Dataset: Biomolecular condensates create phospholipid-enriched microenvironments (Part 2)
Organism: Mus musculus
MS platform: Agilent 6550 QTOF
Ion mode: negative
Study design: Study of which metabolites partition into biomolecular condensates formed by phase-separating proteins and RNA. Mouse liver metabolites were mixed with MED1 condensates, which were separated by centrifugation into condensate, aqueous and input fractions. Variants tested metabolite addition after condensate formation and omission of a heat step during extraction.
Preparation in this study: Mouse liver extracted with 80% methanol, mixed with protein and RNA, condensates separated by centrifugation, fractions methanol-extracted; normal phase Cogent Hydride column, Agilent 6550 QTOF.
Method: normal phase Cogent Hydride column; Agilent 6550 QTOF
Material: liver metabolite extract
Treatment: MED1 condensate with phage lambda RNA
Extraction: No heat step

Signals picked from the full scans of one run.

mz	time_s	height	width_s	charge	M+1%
342.000	36	2.7e6	4	1	11
340.001	36	1.6e6	6	1	22
346.000	36	1.1e6	4	1	16
660.043	36	5.5e5	3	1	28
688.997	36	4.3e5	3	-	-
631.089	36	2.4e5	4	1	29
359.990	36	1.9e5	5	-	-
103.920	36	9.5e4	4	-	-
300.007	36	9.0e4	8	-	-
331.999	36	7.0e4	6	-	-
417.073	37	1.1e6	14	1	23
267.015	37	9.6e5	5	1	13
317.046	37	9.4e5	6	1	9
253.000	37	8.7e5	6	1	11
252.015	37	8.1e5	7	-	-
435.083	37	2.0e5	14	1	27
326.031	37	2.0e5	11	1	17
449.099	37	1.9e5	15	1	25
223.025	37	1.7e5	5	-	-
607.131	37	1.5e5	8	1	26
165.020	37	1.5e5	11	-	-
125.996	37	1.5e5	5	-	-
104.002	37	1.2e5	5	-	-
234.006	37	1.1e5	9	-	-
285.991	37	8.9e4	10	-	-
433.068	37	8.9e4	12	-	-
338.007	37	8.0e4	10	-	-
335.048	37	7.3e4	10	-	-
461.966	37	6.8e4	6	-	-
164.035	37	6.7e4	12	-	-
209.009	37	6.2e4	11	-	-
208.025	37	6.1e4	8	-	-
82.006	37	5.7e4	5	-	-
418.029	37	5.1e4	12	-	-
281.030	37	5.0e4	10	-	-
333.038	37	4.8e4	14	-	-
59.013	38	9.3e5	17	-	-
219.488	38	4.9e5	13	2	23
350.997	38	9.4e4	13	1	33
394.987	38	9.4e4	14	-	-
477.938	38	8.3e4	10	-	-
191.020	38	5.7e4	15	-	-
94.981	38	5.4e4	16	-	-
155.002	39	1.6e5	17	-	-
145.039	40	5.8e5	15	-	-
194.906	40	3.3e5	15	-	-
313.064	40	1.3e5	15	-	-
174.955	40	6.2e4	14	-	-
195.906	40	5.8e4	13	-	-
555.915	40	5.0e4	13	-	-
172.958	41	5.1e5	15	-	-
144.992	41	1.6e5	18	-	-
145.540	41	7.7e4	15	-	-
154.948	42	1.0e5	15	-	-
100.934	42	9.4e4	17	-	-
116.929	44	1.1e6	15	-	-
115.921	44	2.1e5	17	-	-
255.233	44	1.7e5	15	1	18
283.264	44	1.5e5	16	1	19
130.946	44	1.4e5	17	-	-
117.929	44	1.3e5	16	-	-
162.983	44	1.1e5	18	-	-
269.249	44	4.9e4	13	-	-
185.155	44	4.7e4	13	-	-
180.990	44	4.5e4	18	-	-
232.925	45	4.4e6	15	-	-
310.903	45	1.2e6	13	-	-
292.946	45	6.2e5	15	1	18
294.890	45	3.0e5	14	-	-
391.008	45	2.3e5	15	1	28
311.902	45	2.3e5	14	-	-
312.901	45	1.9e5	15	-	-
290.099	45	1.5e5	14	-	-
94.995	45	1.3e5	16	-	-
123.044	45	1.2e5	15	-	-
158.940	45	1.1e5	18	-	-
246.940	45	1.1e5	14	-	-
431.088	45	9.3e4	14	1	29
334.064	45	8.0e4	15	-	-
132.923	45	6.1e4	16	-	-
405.022	45	5.9e4	14	1	37
157.124	45	5.7e4	14	-	-
138.985	45	5.6e4	19	-	-
114.934	45	5.6e4	15	-	-
173.958	45	5.4e4	14	-	-
416.088	45	5.4e4	13	-	-
143.108	45	5.2e4	16	-	-
192.991	45	5.0e4	18	-	-
227.202	45	4.9e4	13	-	-
241.217	45	4.6e4	15	-	-
99.009	45	4.6e4	13	-	-
292.892	46	2.0e6	13	-	-
233.925	46	6.0e5	15	-	-
234.923	46	5.0e5	15	-	-
370.869	46	3.6e5	12	1	27
430.835	46	9.4e4	12	1	31
130.993	46	6.9e4	19	-	-
194.989	46	6.5e4	19	-	-
171.139	46	5.8e4	14	-	-
276.993	46	5.1e4	18	-	-
220.989	46	5.0e4	20	-	-
159.066	46	4.9e4	14	-	-
291.084	47	6.1e6	15	1	10
305.100	47	1.1e6	14	1	12
262.069	47	6.2e5	14	1	11
336.899	47	3.8e5	13	1	24
293.891	47	3.6e5	14	-	-
329.039	47	1.9e5	14	-	-
258.921	47	1.1e5	14	-	-
352.858	47	8.9e4	12	1	24
118.993	47	7.8e4	18	-	-
235.923	47	5.6e4	14	-	-
88.004	47	4.8e4	16	-	-
295.890	47	4.5e4	13	-	-
228.010	48	1.2e5	5	-	-
335.902	48	9.1e4	13	-	-
199.998	48	8.8e4	5	-	-
207.995	48	8.4e4	5	-	-
39.004	48	7.2e4	16	-	-
244.989	48	4.6e4	18	-	-
248.081	50	1.5e5	4	-	-
351.221	50	4.9e4	15	-	-
298.945	51	2.1e7	9	1	6
265.149	51	1.8e6	5	1	13
321.044	51	8.4e5	5	1	17
279.164	51	8.0e5	5	1	16
489.277	51	3.7e5	6	1	30
280.953	51	3.7e5	8	-	-
212.003	51	3.7e5	5	1	11
465.304	51	3.5e5	4	1	30
323.190	51	3.3e5	5	1	17
293.178	51	3.0e5	12	1	17
309.174	51	2.9e5	5	1	17
421.227	51	2.0e5	5	1	22
333.008	51	1.7e5	6	1	22
98.949	51	1.5e5	6	-	-
349.003	51	1.3e5	7	1	23
353.207	51	1.3e5	6	-	-
367.217	51	1.2e5	5	-	-
201.023	51	8.8e4	6	-	-
337.204	51	8.2e4	6	-	-
481.299	51	5.7e4	4	-	-
100.946	51	5.6e4	4	-	-
307.195	51	5.6e4	5	-	-
363.016	51	5.1e4	4	-	-
337.036	51	4.6e4	5	-	-
311.170	52	7.1e6	6	1	18
325.185	52	6.4e6	6	1	18
339.201	52	3.8e6	5	1	19
297.154	52	2.1e6	8	1	17
435.958	52	1.2e6	7	1	9
417.210	52	3.1e5	5	1	27
172.992	52	1.5e5	6	-	-
187.007	52	1.4e5	6	-	-
188.985	52	1.2e5	16	-	-
421.942	52	1.1e5	7	-	-
574.244	52	6.5e4	8	-	-
485.134	52	6.3e4	8	-	-
451.953	52	6.2e4	8	-	-
588.259	52	6.0e4	6	-	-
499.150	52	5.6e4	6	-	-
317.176	52	4.8e4	5	-	-
603.259	53	2.6e5	10	1	32
617.275	53	2.5e5	10	1	35
631.290	53	1.6e5	9	1	36
411.094	53	1.3e5	7	1	32
660.043	53	1.1e5	19	-	-
425.109	53	1.1e5	7	1	32
589.245	53	8.2e4	9	1	32
439.125	53	6.4e4	7	-	-
557.238	53	4.7e4	8	-	-
637.359	55	1.2e5	8	1	39
651.375	55	1.1e5	8	1	42
665.391	55	5.3e4	8	-	-
623.344	56	8.5e4	8	1	40
254.982	58	2.5e5	11	1	9
207.012	58	1.7e5	14	1	11
473.282	58	6.3e4	10	-	-
248.974	59	3.1e6	50	1	2
61.988	59	9.3e5	13	-	-
168.990	59	9.1e4	28	-	-
112.986	60	7.8e5	8	1	3
161.914	60	5.9e5	11	-	-
68.996	60	1.4e5	12	-	-
178.844	60	1.1e5	5	-	-
180.842	60	1.0e5	5	-	-
162.914	60	7.9e4	10	-	-
133.992	61	9.0e5	10	1	4
485.282	61	5.1e5	6	1	33
171.012	61	1.7e5	11	-	-
426.082	61	1.3e5	9	1	18
233.918	61	1.1e5	5	1	17
80.965	61	6.5e4	10	-	-
497.167	62	6.9e4	11	1	31
248.081	63	1.1e5	8	2	29
403.066	63	5.5e4	18	-	-
116.929	64	2.9e5	9	-	-
110.976	64	2.6e5	15	-	-
391.008	64	1.9e5	9	1	27
59.013	64	1.2e5	10	-	-
